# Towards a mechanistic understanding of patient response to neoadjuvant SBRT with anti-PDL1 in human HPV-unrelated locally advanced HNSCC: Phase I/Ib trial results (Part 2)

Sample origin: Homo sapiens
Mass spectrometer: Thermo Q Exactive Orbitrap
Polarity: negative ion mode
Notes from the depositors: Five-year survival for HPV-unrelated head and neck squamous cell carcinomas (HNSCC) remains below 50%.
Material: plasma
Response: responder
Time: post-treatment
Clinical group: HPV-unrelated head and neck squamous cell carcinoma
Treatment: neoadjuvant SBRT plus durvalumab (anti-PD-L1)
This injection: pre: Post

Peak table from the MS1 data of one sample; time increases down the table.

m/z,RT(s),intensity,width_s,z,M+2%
154.897,22,5.6e3,14,-,-
88.039,22,4.9e3,5,-,-
222.976,22,4.0e3,6,-,-
162.933,22,1.9e4,27,-,-
180.939,22,8.1e3,29,-,-
295.889,22,6.4e3,18,-,-
96.027,22,6.1e3,15,-,-
112.026,22,5.8e3,8,-,-
93.019,22,5.5e3,4,-,-
124.954,22,4.1e3,7,-,-
246.886,24,1.3e4,22,-,-
91.920,24,6.1e3,7,-,-
123.008,24,5.4e3,6,-,-
144.110,24,4.6e3,2,-,-
189.974,24,2.6e4,23,-,-
203.990,24,1.5e4,23,-,-
131.035,24,1.4e4,16,-,-
150.953,24,1.1e4,21,-,-
226.965,24,8.0e3,21,-,-
337.900,24,6.5e3,8,-,-
153.913,24,5.6e3,9,-,-
125.054,24,5.3e3,8,-,-
151.025,24,5.2e3,12,-,-
90.932,25,4.6e4,23,-,-
193.926,25,4.2e4,23,-,-
160.938,25,4.1e4,26,-,-
192.928,25,3.9e4,18,-,-
207.941,25,2.7e4,21,-,-
91.930,25,2.6e4,21,-,-
221.957,25,2.5e4,21,-,-
118.925,25,2.3e4,9,-,-
92.928,25,1.6e4,4,-,-
176.959,25,1.5e4,22,-,-
232.975,25,1.1e4,13,-,-
89.924,25,1.1e4,17,-,-
222.955,25,8.9e3,17,-,-
102.932,25,8.1e3,17,-,-
323.884,25,6.6e3,17,-,-
108.027,25,6.4e3,21,-,-
261.914,25,6.1e3,18,-,-
266.835,25,5.9e3,18,-,-
118.942,25,5.6e3,12,-,-
156.920,25,4.9e3,7,-,-
190.967,25,4.8e3,4,-,-
121.014,25,4.1e3,5,-,-
197.903,25,7.9e3,18,-,-
210.925,25,6.2e3,8,-,-
109.998,25,6.1e3,11,-,-
171.040,25,5.2e3,7,-,-
116.042,25,5.1e3,6,-,-
282.936,25,5.0e3,9,-,-
131.983,25,4.7e3,6,-,-
136.893,26,8.1e3,20,-,-
203.092,26,5.4e3,8,-,-
257.925,26,4.9e3,4,-,-
234.975,27,3.5e4,25,-,-
177.967,27,3.3e4,25,-,-
236.971,27,1.3e4,18,-,-
322.887,27,9.0e3,15,-,-
130.965,27,6.8e3,20,-,-
161.937,27,6.1e3,5,-,-
131.035,28,1.4e4,4,-,-
191.946,28,8.5e3,19,-,-
162.954,28,6.1e3,11,-,-
117.019,28,6.0e3,7,-,-
102.001,28,6.0e3,5,-,-
148.014,28,5.7e3,11,-,-
180.041,28,5.7e3,16,-,-
212.915,28,5.6e3,5,-,-
128.009,28,4.5e3,7,-,-
79.016,28,7.8e3,19,-,-
176.970,28,7.7e3,25,-,-
144.019,28,7.6e3,12,-,-
83.995,28,6.0e3,10,-,-
93.019,28,5.7e3,5,-,-
163.025,28,5.5e3,10,-,-
86.006,28,5.3e3,8,-,-
143.035,28,4.1e3,7,-,-
167.056,29,4.9e3,5,-,-
320.886,29,4.3e3,3,-,-
176.949,30,8.8e3,20,-,-
235.973,31,2.5e4,25,-,-
92.928,31,1.4e4,5,-,-
208.939,31,1.3e4,23,-,-
97.028,31,4.8e3,6,-,-
154.946,31,4.5e3,5,-,-
118.925,31,2.8e4,4,-,-
194.923,31,1.5e4,26,-,-
243.909,31,1.4e4,23,-,-
148.938,31,5.7e3,10,-,-
91.029,32,1.7e5,6,-,-
146.922,32,5.3e4,23,-,-
148.918,32,2.0e4,21,-,-
160.934,32,3.1e4,21,-,-
696.012,33,1.0e5,1,-,-
100.932,33,5.1e4,2,-,-
698.009,33,4.6e4,1,-,-
345.995,33,1.2e5,2,-,-
252.067,33,5.8e4,3,-,-
260.011,33,1.4e5,3,-,-
304.000,33,9.8e4,2,-,-
931.184,33,9.4e4,2,1,55
346.006,33,5.5e4,2,-,-
342.998,33,4.9e4,1,-,-
668.555,33,4.1e4,1,-,-
171.498,34,1.8e5,2,-,-
91.029,34,1.7e5,5,-,-
224.072,34,1.1e5,3,-,-
674.034,34,1.0e5,2,-,-
268.081,34,8.8e4,1,-,-
124.044,34,8.5e4,1,-,-
605.157,34,8.1e4,2,-,-
682.035,34,6.7e4,1,-,-
303.003,34,6.5e4,2,-,-
300.005,34,6.2e4,1,-,-
513.021,34,6.1e4,2,-,-
174.994,34,1.7e5,2,-,-
176.001,34,1.2e5,4,-,-
263.010,34,9.9e4,1,-,-
246.085,34,9.5e4,3,-,-
449.152,34,5.4e4,2,-,-
217.015,35,1.0e5,4,-,-
625.113,35,9.1e4,4,-,-
288.026,35,8.7e4,4,-,-
101.548,35,8.5e4,3,-,-
124.014,35,8.0e4,3,-,-
141.981,35,6.4e4,3,-,-
581.158,35,1.5e5,3,-,-
332.027,35,1.1e5,4,-,-
290.100,35,1.0e5,3,-,-
87.030,35,9.9e4,3,-,-
125.985,35,9.4e4,1,-,-
159.968,35,7.1e4,3,-,-
65.997,35,4.9e4,3,-,-
311.020,35,1.5e5,3,-,-
291.494,35,1.2e5,3,-,-
129.066,35,9.6e4,3,-,-
176.992,35,8.9e4,4,-,-
88.036,35,8.2e4,2,-,-
953.160,36,1.8e5,3,-,-
175.994,36,1.8e5,4,-,-
130.031,36,1.7e5,2,-,-
897.232,36,1.6e5,2,-,-
496.045,36,1.6e5,3,-,-
274.076,36,1.6e5,2,-,-
283.043,36,1.4e5,3,-,-
172.008,36,1.4e5,2,-,-
98.963,36,1.4e5,2,-,-
194.927,36,1.3e5,2,-,-
255.047,36,1.3e5,2,-,-
244.001,36,1.3e5,2,-,-
211.987,36,1.1e5,1,-,-
171.019,36,9.7e4,3,-,-
185.971,36,7.5e4,3,-,-
215.010,36,7.3e4,4,-,-
375.036,36,7.2e4,3,-,-
231.062,36,6.6e4,3,-,-
240.036,36,6.1e4,1,-,-
97.967,36,6.0e4,2,-,-
207.014,36,1.8e5,3,-,-
311.037,36,1.7e5,2,-,-
659.569,36,1.7e5,3,-,-
97.958,36,1.7e5,3,-,-
202.003,36,1.7e5,3,-,-
663.060,36,1.7e5,4,-,-
171.000,36,1.6e5,3,-,-
144.085,36,1.6e5,3,-,-
130.050,36,1.5e5,3,-,-
189.087,36,1.5e5,3,-,-
160.976,36,1.5e5,3,-,-
171.076,36,1.5e5,4,-,-
697.013,36,1.4e5,5,-,-
212.065,36,1.4e5,2,-,-
345.025,36,1.3e5,3,-,-
337.020,36,1.3e5,4,-,-
226.975,36,1.3e5,3,-,-
201.979,36,1.2e5,3,-,-
214.003,36,1.1e5,3,-,-
240.990,36,1.1e5,3,-,-
957.149,36,1.1e5,2,-,-
355.996,36,1.0e5,3,-,-
224.065,36,1.0e5,2,-,-
160.024,36,9.1e4,4,-,-
955.150,36,8.9e4,3,-,-
216.019,36,8.7e4,2,-,-
629.109,36,8.7e4,2,-,-
140.001,36,8.5e4,3,-,-
328.023,36,8.3e4,2,-,-
619.105,36,8.3e4,3,-,-
270.053,36,8.2e4,3,-,-
183.991,36,8.1e4,3,-,-
77.296,36,7.7e4,4,-,-
361.020,36,1.6e5,3,-,-
478.071,36,1.1e5,2,-,-
397.004,36,1.1e5,3,-,-
340.014,36,1.1e5,2,-,-
521.057,37,1.8e5,1,-,-
187.009,37,1.4e5,3,-,-
103.039,37,5.7e4,1,-,-
563.115,37,1.3e5,4,-,-
290.071,37,1.2e5,4,-,-
545.105,37,1.0e5,1,-,-
115.039,37,9.1e4,5,-,-
110.035,37,8.7e4,5,-,-
628.114,37,7.9e4,1,-,-
462.067,37,7.9e4,1,-,-
368.059,37,1.9e5,1,-,-
535.048,37,1.7e5,1,-,-
741.066,37,1.7e5,1,-,-
125.034,37,1.6e5,4,-,-
136.050,37,1.6e5,4,-,-
111.019,37,1.5e5,4,-,-
108.019,37,9.8e4,4,-,-
115.002,37,7.3e4,2,-,-
100.003,37,7.3e4,5,-,-
220.887,37,5.5e4,2,-,-
73.028,37,5.3e4,2,-,-
217.082,38,1.5e5,2,-,-
185.056,38,1.3e5,1,-,-
88.987,38,1.2e5,2,-,-
102.055,38,9.4e4,1,-,-
140.045,38,8.2e4,1,-,-
229.082,38,8.1e4,2,-,-
259.022,38,7.9e4,1,-,-
162.964,38,7.2e4,1,-,-
84.027,38,3.3e4,2,-,-
112.039,38,8.7e4,1,-,-
308.098,38,7.3e4,1,-,-
434.764,38,1.3e5,1,-,-
166.834,38,1.2e5,1,-,-
250.860,38,1.0e5,2,-,-
187.876,39,1.8e5,2,-,-
138.920,39,1.6e5,2,-,-
492.723,39,1.6e5,1,-,-
162.838,39,1.1e5,2,-,-
300.005,39,8.8e4,1,-,-
84.008,39,1.4e5,4,-,-
392.751,39,9.4e4,1,-,-
102.018,39,8.4e4,7,-,-
124.990,39,7.3e4,2,-,-
378.893,39,1.6e5,1,-,-
318.848,39,1.5e5,1,-,-
103.951,39,1.4e5,2,-,-
152.045,39,8.4e4,4,-,-
123.019,39,6.9e4,3,-,-
389.005,40,1.7e5,1,-,-
417.037,40,1.7e5,1,-,-
378.956,40,1.7e5,1,-,-
296.953,40,1.5e5,1,-,-
178.006,40,1.4e5,1,-,-
322.932,40,1.1e5,2,-,-
134.035,40,9.7e4,4,-,-
336.909,40,6.1e4,7,-,-
172.022,40,1.7e5,2,-,-
325.125,40,1.7e5,1,-,-
73.028,40,1.4e5,2,-,-
484.941,40,1.4e5,1,-,-
125.023,40,1.2e5,1,-,-
183.015,40,1.2e5,1,-,-
268.104,40,1.2e5,2,-,-
309.068,40,1.2e5,1,-,-
277.033,40,1.1e5,1,-,-
514.931,40,1.1e5,1,-,-
271.007,40,9.6e4,2,-,-
580.960,40,9.4e4,2,-,-
528.946,40,9.3e4,1,-,-
418.912,40,7.4e4,4,-,-
377.055,40,7.4e4,1,-,-
242.075,40,7.1e4,1,-,-
582.918,40,6.3e4,4,-,-
292.003,40,5.8e4,2,-,-
277.995,40,1.7e5,6,-,-
293.049,40,1.7e5,2,-,-
95.012,40,1.6e5,1,-,-
551.032,40,1.3e5,3,-,-
485.003,40,1.3e5,5,-,-
619.020,40,1.2e5,3,-,-
285.989,40,1.1e5,2,-,-
254.926,40,9.8e4,2,-,-
566.944,40,8.1e4,2,-,-
701.023,40,6.8e4,3,-,-
567.006,40,6.8e4,4,-,-
109.985,40,3.8e4,3,-,-
172.014,41,1.8e5,1,-,-
605.004,41,1.5e5,5,-,-
222.049,41,1.3e5,2,-,-
332.034,41,1.2e5,1,-,-
236.065,41,7.9e4,3,-,-
146.081,41,1.6e5,2,-,-
252.046,41,1.6e5,2,-,-
264.046,41,1.5e5,1,-,-
168.077,41,1.3e5,2,-,-
142.050,41,9.0e4,1,-,-
99.044,41,8.2e4,2,-,-
250.031,41,7.9e4,1,-,-
144.065,41,4.4e4,1,-,-
416.053,41,1.3e5,2,-,-
320.034,41,1.3e5,2,-,-
183.026,41,1.1e5,2,-,-
137.034,41,9.4e4,5,-,-
402.037,41,9.3e4,2,-,-
214.048,41,8.7e4,1,-,-
498.056,41,7.3e4,3,-,-
512.071,41,7.0e4,1,-,-
484.040,41,6.6e4,2,-,-
446.042,41,4.4e4,1,-,-
754.995,41,4.4e4,4,-,-
432.026,41,4.2e4,1,-,-
404.958,42,8.4e4,5,-,-
687.007,42,8.3e4,5,-,-
756.953,42,5.5e4,5,-,-
716.996,42,3.2e4,4,-,-
590.989,42,1.9e5,6,1,-
100.932,42,1.9e5,2,-,-
130.943,42,1.5e5,4,-,-
552.991,42,1.5e5,5,-,-
620.978,42,1.3e5,5,1,-
359.999,42,1.2e5,6,-,-
658.976,42,1.1e5,5,-,-
472.946,42,1.0e5,5,-,-
672.992,42,1.0e5,5,-,-
688.966,42,1.0e5,5,-,-
554.948,42,8.6e4,4,-,-
634.994,42,8.5e4,5,-,-
702.981,42,8.1e4,4,-,-
427.986,42,6.5e4,5,-,-
622.937,42,6.5e4,5,-,-
227.101,42,6.2e4,6,-,-
271.070,42,5.4e4,4,-,-
704.940,42,4.6e4,5,-,-
443.960,42,4.1e4,4,-,-
150.066,42,3.9e4,4,-,-
606.007,42,3.1e4,2,-,-
650.968,42,2.8e4,3,-,-
770.969,42,4.3e4,4,-,-
322.955,42,3.9e4,5,-,-
345.001,42,3.8e4,2,-,-
390.982,42,3.2e4,3,-,-
577.976,42,2.6e4,3,-,-
740.980,43,3.7e4,4,-,-
634.932,43,3.0e4,3,-,-
434.924,43,2.2e4,2,-,-
718.892,43,2.1e4,2,-,-
350.945,43,2.0e4,3,-,-
540.933,43,8.5e4,4,-,-
690.924,43,5.0e4,4,-,-
636.952,43,4.7e4,5,-,-
726.965,43,3.6e4,3,-,-
878.911,43,2.1e4,3,-,-
260.976,43,2.1e4,3,-,-
676.909,43,4.4e4,4,-,-
281.073,43,3.0e4,4,-,-
772.927,43,2.9e4,3,-,-
420.909,43,2.4e4,3,-,-
322.000,43,2.0e4,3,-,-
608.921,44,6.3e4,4,-,-
606.900,44,1.9e4,3,-,-
576.973,44,1.8e5,6,-,-
562.957,44,1.7e5,4,1,-
592.947,44,1.6e5,6,1,-
548.941,44,1.3e5,4,-,-
646.919,44,1.1e5,4,-,-
644.961,44,1.1e5,5,-,-
674.950,44,1.0e5,5,-,-
210.962,44,8.6e4,6,-,-
458.930,44,8.2e4,5,-,-
390.943,44,8.0e4,5,-,-
512.902,44,7.5e4,4,-,-
742.938,44,5.6e4,4,-,-
714.907,44,5.1e4,4,-,-
662.893,44,4.9e4,4,-,-
144.972,44,4.9e4,4,-,-
457.976,44,4.7e4,4,-,-
278.996,44,4.5e4,5,-,-
744.896,44,4.1e4,3,-,-
538.913,44,4.0e4,4,-,-
810.925,44,3.7e4,3,-,-
636.889,44,3.4e4,4,-,-
335.047,44,3.2e4,5,-,-
698.934,44,3.2e4,3,-,-
758.912,44,3.1e4,3,-,-
824.941,44,3.0e4,2,-,-
796.910,44,2.8e4,2,-,-
390.919,44,2.7e4,5,-,-
730.881,44,2.7e4,3,-,-
826.897,44,2.6e4,2,-,-
540.871,44,2.5e4,3,-,-
338.906,44,2.4e4,3,-,-
620.916,44,2.4e4,3,-,-
295.089,44,2.1e4,4,-,-
183.015,44,2.0e4,8,-,-
578.931,44,1.6e5,4,1,-
187.006,44,1.6e5,4,-,-
482.912,44,1.5e5,3,-,-
213.085,44,1.2e5,8,-,-
660.935,44,1.1e5,5,-,-
199.069,44,9.9e4,8,-,-
630.945,44,9.6e4,4,-,-
632.903,44,8.6e4,4,-,-
376.927,44,7.9e4,5,-,-
